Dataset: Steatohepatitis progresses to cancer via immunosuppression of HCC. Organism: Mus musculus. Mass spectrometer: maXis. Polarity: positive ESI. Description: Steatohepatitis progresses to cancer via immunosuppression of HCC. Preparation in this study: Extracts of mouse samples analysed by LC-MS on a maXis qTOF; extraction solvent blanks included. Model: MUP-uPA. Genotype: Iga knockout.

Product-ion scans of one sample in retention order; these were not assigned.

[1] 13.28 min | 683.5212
683.525 : 100
681.499 : 25
680.544 : 11
263.159 : 9
303.191 : 8
215.148 : 8
403.025 : 7
215.947 : 7
234.830 : 7
397.254 : 7

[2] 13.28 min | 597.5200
595.508 : 100
597.516 : 86
97.099 : 11
323.306 : 11
203.145 : 11
595.371 : 11
499.286 : 10
125.127 : 10
420.385 : 9
161.125 : 9

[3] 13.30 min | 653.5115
653.510 : 100
651.494 : 23
346.249 : 17
587.431 : 11
650.460 : 10
280.265 : 7
259.288 : 7
650.301 : 6
650.569 : 6
595.426 : 6

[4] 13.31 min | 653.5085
653.510 : 100
651.502 : 33
651.592 : 9
651.458 : 8
651.427 : 7
431.314 : 7
650.492 : 7
634.459 : 5
347.244 : 5
638.540 : 5

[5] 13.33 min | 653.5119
653.510 : 100
651.495 : 19
346.246 : 13
651.448 : 7
111.087 : 7
650.471 : 5
253.069 : 4
621.439 : 4
81.068 : 4
275.167 : 4

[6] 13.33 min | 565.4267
565.426 : 100
405.371 : 39
330.255 : 27
529.498 : 25
265.255 : 22
264.270 : 20
173.093 : 16
258.160 : 16
545.503 : 16
282.282 : 14

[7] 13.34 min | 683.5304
683.521 : 100
681.501 : 39
680.466 : 13
651.499 : 10
680.539 : 8
142.936 : 7
161.132 : 5
679.473 : 5
261.072 : 5
316.203 : 5

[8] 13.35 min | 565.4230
565.420 : 100
330.252 : 27
258.160 : 24
173.094 : 22
405.372 : 21
264.269 : 18
544.504 : 16
282.280 : 13
547.509 : 8
81.066 : 8

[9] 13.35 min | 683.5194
683.518 : 100
681.520 : 18
680.533 : 10
649.483 : 7
389.277 : 4
468.312 : 4
681.595 : 4
512.303 : 4
584.389 : 4
603.957 : 4

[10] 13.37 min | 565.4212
565.422 : 100
330.254 : 23
258.160 : 16
405.379 : 12
265.255 : 9
545.496 : 9
544.513 : 7
331.255 : 7
173.092 : 6
264.270 : 5

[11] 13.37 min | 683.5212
683.523 : 100
681.504 : 51
680.481 : 20
680.549 : 12
680.722 : 6
681.424 : 6
649.472 : 6
309.270 : 5
647.006 : 5
680.343 : 5

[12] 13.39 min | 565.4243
565.423 : 100
330.250 : 19
405.369 : 19
258.157 : 17
282.277 : 13
259.164 : 11
423.380 : 11
310.306 : 10
393.411 : 8
547.501 : 8

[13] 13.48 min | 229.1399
229.142 : 100
186.982 : 23
119.975 : 15
149.066 : 11
144.996 : 9
129.968 : 8
163.968 : 8
118.966 : 7
145.952 : 7
80.931 : 5

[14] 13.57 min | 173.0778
173.079 : 100
165.098 : 11
131.060 : 9

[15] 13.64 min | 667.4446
631.466 : 100
632.469 : 50
324.205 : 26
267.136 : 16
80.944 : 14
664.429 : 12
325.206 : 12
665.533 : 10
633.482 : 8
607.489 : 8

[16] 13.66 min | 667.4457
631.470 : 100
632.462 : 31
324.206 : 28
667.436 : 13
267.132 : 9
631.351 : 7
80.944 : 7
633.469 : 6
305.250 : 6
610.484 : 5

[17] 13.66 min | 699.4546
631.470 : 100
695.727 : 37
699.464 : 36
324.203 : 29
267.136 : 17
633.478 : 16
632.464 : 14
286.858 : 9
695.977 : 9
697.490 : 9

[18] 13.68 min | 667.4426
631.467 : 100
632.475 : 32
324.202 : 21
267.131 : 12
664.536 : 7
609.494 : 6
665.532 : 6
667.446 : 6
664.434 : 5
629.374 : 5

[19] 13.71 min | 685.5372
685.535 : 100
683.541 : 27
683.639 : 10
682.381 : 10
683.432 : 9
282.275 : 8
554.531 : 8
101.064 : 7
305.167 : 7
115.081 : 7

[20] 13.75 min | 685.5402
685.539 : 100
101.068 : 39
683.533 : 24
631.482 : 15
102.126 : 8
324.205 : 7
97.075 : 6
95.083 : 6
175.100 : 6
666.652 : 6

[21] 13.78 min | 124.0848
124.085 : 100
122.058 : 1

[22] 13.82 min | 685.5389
685.537 : 100
683.509 : 17
101.070 : 16
631.475 : 10
324.209 : 9
666.640 : 6
682.535 : 5
264.267 : 4
253.112 : 4
368.863 : 4

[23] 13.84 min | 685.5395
685.540 : 100
101.069 : 18
683.520 : 8
632.487 : 7
683.547 : 7
683.463 : 7
683.929 : 5
217.043 : 5
226.102 : 4
115.075 : 4

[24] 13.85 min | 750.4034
709.382 : 100
710.385 : 47
712.386 : 26
711.370 : 21
693.342 : 11
631.462 : 10
632.465 : 8
685.532 : 7
695.348 : 6
747.530 : 5

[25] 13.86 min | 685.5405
685.538 : 100
631.474 : 14
101.070 : 12
683.506 : 12
683.544 : 8
682.592 : 6
267.135 : 5
683.446 : 5
349.659 : 4
683.633 : 4

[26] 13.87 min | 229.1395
229.142 : 100
186.984 : 13
142.996 : 11
163.963 : 9
127.967 : 7
145.954 : 7
146.051 : 7
184.887 : 7
188.904 : 7
174.101 : 7

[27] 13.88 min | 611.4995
611.498 : 100
609.484 : 67
511.406 : 11
263.166 : 9
269.306 : 9
608.623 : 8
268.302 : 7
313.280 : 6
608.470 : 6
608.425 : 6

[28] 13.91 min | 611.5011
609.488 : 100
611.507 : 89
330.256 : 10
268.306 : 9
263.167 : 9
608.479 : 9
608.434 : 8
608.656 : 8
609.639 : 8
340.359 : 8

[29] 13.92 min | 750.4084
709.379 : 100
710.383 : 54
711.381 : 54
712.392 : 12
693.350 : 8
713.379 : 6
631.464 : 5
685.538 : 5
695.357 : 5
694.350 : 4

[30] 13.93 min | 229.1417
229.142 : 100
211.123 : 15
120.965 : 9
165.968 : 8
90.974 : 8
186.988 : 7
190.887 : 6
192.030 : 6
215.137 : 6
188.104 : 5

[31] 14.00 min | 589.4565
587.506 : 100
589.456 : 94
311.299 : 9
586.517 : 8
587.293 : 8
305.240 : 6
586.456 : 6
570.505 : 5
135.115 : 5
173.131 : 5

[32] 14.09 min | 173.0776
173.078 : 100
130.063 : 12
148.978 : 11
151.942 : 11
155.062 : 11
148.960 : 9
133.928 : 5

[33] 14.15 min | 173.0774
173.076 : 100
130.059 : 21

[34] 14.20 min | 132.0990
132.100 : 100
121.966 : 66
86.094 : 51
97.006 : 13
123.968 : 10
90.974 : 10
111.016 : 10
117.957 : 9
123.935 : 8

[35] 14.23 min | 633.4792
633.484 : 100
631.522 : 18
631.467 : 17
565.461 : 9
630.519 : 9
379.184 : 8
101.069 : 7
175.146 : 5
566.448 : 5
563.138 : 4

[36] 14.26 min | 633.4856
633.483 : 100
631.463 : 29
565.454 : 8
631.531 : 7
630.519 : 6
563.451 : 6
630.613 : 5
631.177 : 4
439.277 : 3
562.520 : 3

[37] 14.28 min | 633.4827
633.483 : 100
631.450 : 16
565.451 : 14
631.519 : 14
630.516 : 10
324.219 : 6
631.380 : 5
173.056 : 4
262.142 : 4
269.144 : 4

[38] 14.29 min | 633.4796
633.478 : 100
631.468 : 20
565.460 : 10
630.501 : 5
631.520 : 4
341.299 : 3
123.115 : 3
324.195 : 3
563.432 : 3
84.042 : 3

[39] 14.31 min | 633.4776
633.477 : 100
631.456 : 19
565.454 : 15
631.530 : 10
566.455 : 5
268.298 : 5
226.949 : 5
630.501 : 5
227.098 : 4
617.642 : 4

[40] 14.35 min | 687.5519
687.548 : 100
685.532 : 14
685.445 : 8
617.508 : 8
101.068 : 5
684.543 : 5
351.234 : 4
223.146 : 4
467.981 : 4
633.484 : 4

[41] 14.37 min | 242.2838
242.280 : 100
107.964 : 16
90.974 : 11
184.850 : 10
184.882 : 10
175.954 : 7
176.060 : 6

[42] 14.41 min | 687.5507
687.545 : 100
685.536 : 12
633.480 : 10
684.584 : 9
685.391 : 5
618.512 : 5
617.505 : 4
560.521 : 3
565.450 : 3
447.367 : 3

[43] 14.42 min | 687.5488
687.547 : 100
685.532 : 17
617.510 : 7
447.381 : 6
684.563 : 6
685.434 : 6
566.450 : 6
565.454 : 5
230.895 : 4
255.128 : 4

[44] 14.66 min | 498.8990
226.950 : 100
158.961 : 31
184.890 : 14
308.885 : 14
185.074 : 11
257.942 : 11
411.762 : 11
296.860 : 10
267.253 : 10
216.052 : 9

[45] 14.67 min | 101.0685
101.068 : 100
98.006 : 21
88.999 : 10
99.002 : 7
97.006 : 6
92.006 : 3
90.944 : 3

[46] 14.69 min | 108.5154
98.011 : 100
87.002 : 71
96.006 : 66
77.997 : 19
106.011 : 9
88.001 : 7
97.006 : 6
90.957 : 6
100.008 : 6
99.010 : 5

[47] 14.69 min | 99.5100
97.007 : 100
87.001 : 51
98.004 : 45
88.001 : 30
96.006 : 29
89.000 : 21
79.994 : 10
78.995 : 8
90.996 : 7
92.949 : 6

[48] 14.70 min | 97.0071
87.000 : 100
93.997 : 28
88.001 : 24
97.008 : 9

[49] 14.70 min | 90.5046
87.001 : 100
88.002 : 58
78.996 : 8
77.996 : 7
88.999 : 4
79.014 : 3

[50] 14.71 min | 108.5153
87.001 : 100
96.008 : 69
98.009 : 32
77.996 : 22
86.004 : 21
97.011 : 8
95.012 : 7
89.946 : 5
86.924 : 5
100.016 : 5

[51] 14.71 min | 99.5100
97.007 : 100
88.001 : 98
87.001 : 66
96.006 : 31
98.006 : 21
78.998 : 15
77.997 : 10
92.947 : 7
74.936 : 6
89.997 : 6

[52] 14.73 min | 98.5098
96.008 : 100
97.007 : 87
87.001 : 85
88.002 : 75
77.998 : 27
89.001 : 24
80.992 : 11
93.996 : 11
95.009 : 9
88.949 : 7

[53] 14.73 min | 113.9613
113.961 : 100
90.946 : 36
90.999 : 19
89.997 : 12
102.009 : 8
100.942 : 8
108.007 : 7
99.003 : 7
111.012 : 7
108.956 : 6

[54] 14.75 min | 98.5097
87.002 : 100
96.007 : 52
97.008 : 42
88.001 : 37
90.947 : 19
87.097 : 10
79.019 : 9
96.131 : 7
77.996 : 6
96.087 : 5

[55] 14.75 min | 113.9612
113.961 : 100
90.945 : 16
99.004 : 12
102.008 : 8
90.999 : 8
100.941 : 8
108.957 : 7
104.007 : 5
92.945 : 5
89.999 : 3

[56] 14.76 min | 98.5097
87.002 : 100
96.008 : 48
97.007 : 47
88.003 : 17
78.996 : 11
90.944 : 10
86.981 : 10
77.998 : 6
87.040 : 5

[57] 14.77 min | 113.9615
113.961 : 100
90.945 : 35
102.008 : 13
108.011 : 12
100.941 : 9
99.004 : 8
111.014 : 7
110.013 : 6
89.998 : 6
103.006 : 4

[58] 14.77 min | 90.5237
87.002 : 100
77.996 : 11
88.020 : 7
88.002 : 4

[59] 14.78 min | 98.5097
96.007 : 100
87.002 : 67
97.008 : 54
95.008 : 12
77.994 : 10
90.944 : 9
88.002 : 7
89.005 : 7
86.005 : 6
86.024 : 6

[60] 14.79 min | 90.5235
87.001 : 100
77.996 : 18
88.001 : 6
88.019 : 4
78.996 : 4

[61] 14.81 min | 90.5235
87.001 : 100
77.997 : 19
79.015 : 4
88.001 : 4
88.021 : 3

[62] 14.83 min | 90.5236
87.002 : 100
77.995 : 12
88.020 : 3
88.003 : 3

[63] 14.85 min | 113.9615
113.962 : 100
90.944 : 29
100.939 : 7
108.956 : 4
104.007 : 4
91.997 : 1
111.966 : 1
111.987 : 1
89.964 : 1
92.951 : 1

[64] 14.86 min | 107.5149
93.018 : 100
86.006 : 72
75.007 : 22
95.008 : 16
104.024 : 14
86.121 : 13
84.011 : 13
100.974 : 10
105.041 : 7
88.943 : 7

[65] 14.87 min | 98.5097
87.002 : 100
96.006 : 50
77.996 : 12
86.004 : 8
90.945 : 4
76.903 : 4
95.007 : 3
82.995 : 3
86.973 : 2
83.029 : 2

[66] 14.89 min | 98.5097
87.001 : 100
96.007 : 75
86.004 : 14
77.996 : 12
88.002 : 7
82.995 : 6
97.003 : 4
95.010 : 3
90.944 : 3

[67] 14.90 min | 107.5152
86.004 : 100
93.018 : 88
96.000 : 65
95.010 : 61
76.999 : 50
75.007 : 42
84.017 : 30
102.025 : 24
100.987 : 19
100.939 : 17

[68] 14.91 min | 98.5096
87.002 : 100
96.007 : 82
77.995 : 13
86.003 : 13
95.008 : 11
97.006 : 7
88.003 : 5
90.935 : 5
89.939 : 4
92.858 : 3

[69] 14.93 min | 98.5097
87.001 : 100
96.007 : 92
77.995 : 17
86.003 : 11
97.005 : 9
90.944 : 8
86.022 : 6
95.007 : 5
77.000 : 4
87.999 : 3

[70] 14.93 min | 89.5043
87.001 : 100
86.004 : 9
77.996 : 8

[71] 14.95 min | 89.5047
87.002 : 100
77.997 : 20
86.005 : 8
82.994 : 6
88.002 : 4
76.998 : 2

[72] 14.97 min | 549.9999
538.500 : 100
526.993 : 79
539.000 : 24
527.492 : 13
526.500 : 10
133.968 : 9
525.995 : 9
115.958 : 8
527.999 : 8
539.508 : 8

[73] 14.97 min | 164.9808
84.956 : 100
125.984 : 19
98.985 : 12
99.947 : 12
164.983 : 12
142.969 : 11
117.959 : 10
143.992 : 10
89.936 : 7
141.065 : 7

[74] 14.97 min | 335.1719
226.896 : 100
263.899 : 77
179.005 : 71
146.903 : 69
202.882 : 68
269.893 : 63
296.897 : 60
212.895 : 56
264.908 : 56
267.898 : 56

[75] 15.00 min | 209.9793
84.956 : 100
143.994 : 47
125.983 : 30
184.984 : 29
149.011 : 27
186.941 : 19
207.987 : 18
108.083 : 17
158.078 : 16
150.914 : 16

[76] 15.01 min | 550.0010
526.992 : 100
527.493 : 19
133.970 : 15
115.959 : 13
247.928 : 10
525.990 : 9
321.928 : 9
526.506 : 8
536.999 : 7
470.986 : 7

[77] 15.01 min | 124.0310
99.946 : 100
113.962 : 69
90.945 : 42
84.957 : 38
78.029 : 13
117.957 : 11
115.941 : 10
109.940 : 10
116.971 : 10
81.935 : 9

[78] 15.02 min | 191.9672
164.981 : 100
149.006 : 25
148.987 : 21
174.978 : 20
146.971 : 19
149.938 : 19
148.970 : 17
173.962 : 15
182.989 : 15
166.984 : 13
